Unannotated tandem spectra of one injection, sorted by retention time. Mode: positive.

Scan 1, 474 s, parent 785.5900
785.354,"1"
785.590,"100"

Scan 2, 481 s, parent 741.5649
741.563,"100"

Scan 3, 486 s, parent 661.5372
627.501,"3"
661.539,"100"

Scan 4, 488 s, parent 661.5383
659.534,"2"
661.538,"100"

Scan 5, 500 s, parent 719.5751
717.561,"5"
719.577,"100"

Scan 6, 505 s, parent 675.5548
277.214,"5"
672.524,"4"
673.540,"4"
675.554,"100"

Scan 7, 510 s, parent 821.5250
277.216,"15"
469.329,"100"
470.331,"22"
487.340,"12"
505.305,"13"
579.441,"7"
749.576,"32"
750.574,"14"
751.575,"7"
785.553,"8"

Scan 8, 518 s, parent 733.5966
730.518,"4"
733.597,"100"

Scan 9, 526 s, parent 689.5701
687.544,"5"
689.570,"100"

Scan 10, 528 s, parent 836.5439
277.217,"13"
483.344,"100"
484.350,"20"
485.351,"7"
501.352,"12"
502.372,"3"
519.325,"8"
520.320,"5"
579.437,"5"
763.587,"22"
764.580,"17"
799.566,"5"
801.573,"4"
833.655,"6"
834.652,"7"
836.546,"6"

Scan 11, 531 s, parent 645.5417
642.586,"4"
643.524,"5"
645.543,"100"

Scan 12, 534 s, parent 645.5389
364.357,"3"
643.524,"6"
645.540,"100"

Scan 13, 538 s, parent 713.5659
433.326,"8"
445.328,"6"
501.393,"6"
515.399,"6"
711.557,"20"
713.566,"100"

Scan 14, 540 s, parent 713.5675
331.225,"3"
332.225,"3"
433.328,"4"
557.445,"4"
711.557,"14"
713.569,"100"

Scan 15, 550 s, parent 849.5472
181.152,"5"
277.216,"6"
299.198,"5"
497.282,"6"
497.360,"100"
498.358,"22"
499.382,"6"
515.376,"9"
516.379,"5"
533.328,"12"
534.331,"8"
535.336,"8"
571.426,"4"
579.437,"5"
777.598,"26"
778.604,"16"
779.607,"6"
780.604,"4"
813.574,"8"
814.587,"6"
815.570,"4"

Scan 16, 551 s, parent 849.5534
181.152,"5"
277.218,"10"
299.195,"5"
497.358,"100"
498.364,"27"
515.366,"9"
516.380,"7"
533.340,"11"
534.339,"7"
535.340,"6"
579.419,"5"
777.601,"39"
778.599,"12"
779.607,"5"
813.573,"6"
849.550,"5"

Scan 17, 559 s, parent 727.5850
447.347,"8"
725.574,"14"
727.581,"100"

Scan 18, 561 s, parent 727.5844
447.344,"4"
557.454,"5"
725.575,"3"
725.631,"2"
727.586,"100"

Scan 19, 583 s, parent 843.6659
841.581,"3"
841.716,"2"
841.907,"9"
843.667,"100"

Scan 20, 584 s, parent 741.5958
303.235,"4"
373.273,"4"
459.336,"6"
739.583,"72"
741.599,"100"

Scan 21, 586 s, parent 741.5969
303.224,"5"
359.258,"9"
459.354,"7"
739.583,"64"
741.600,"100"

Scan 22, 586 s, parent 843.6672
841.573,"4"
841.653,"6"
841.919,"4"
843.667,"100"

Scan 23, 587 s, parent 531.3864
529.375,"5"
531.386,"100"

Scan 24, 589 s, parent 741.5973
461.359,"6"
739.575,"10"
741.598,"100"

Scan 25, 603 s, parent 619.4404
356.352,"6"
539.999,"7"
558.031,"5"
617.432,"5"
619.442,"100"

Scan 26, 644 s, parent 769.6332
489.395,"4"
558.446,"3"
767.424,"3"
767.551,"3"
769.632,"100"

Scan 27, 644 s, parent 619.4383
338.345,"13"
355.368,"12"
540.007,"12"
617.456,"5"
619.442,"100"

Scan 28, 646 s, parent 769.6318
489.391,"4"
543.441,"3"
769.633,"100"

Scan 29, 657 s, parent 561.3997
211.096,"6"
255.115,"6"
559.384,"16"
561.400,"100"

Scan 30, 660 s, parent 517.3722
209.080,"3"
255.118,"3"
293.170,"3"
379.843,"5"
515.358,"12"
515.412,"8"
517.370,"100"

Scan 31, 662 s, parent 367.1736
179.067,"55"
183.064,"66"
191.068,"52"
193.080,"56"
195.099,"42"
207.098,"58"
209.074,"50"
219.097,"44"
223.094,"48"
307.147,"65"
365.186,"87"
367.178,"100"

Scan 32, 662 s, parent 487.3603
195.098,"2"
237.109,"3"
485.231,"3"
485.301,"3"
485.347,"3"
487.360,"100"

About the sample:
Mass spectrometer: maXis
Preparation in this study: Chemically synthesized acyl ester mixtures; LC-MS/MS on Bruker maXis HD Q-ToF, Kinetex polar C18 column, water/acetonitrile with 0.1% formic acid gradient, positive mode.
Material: synthetic acyl ester mixture with fatty acid C18:2
Method: LC-MS/MS, maXis Q-ToF, positive mode
Run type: standard
Title: Synthetic mixtures of acyl esters
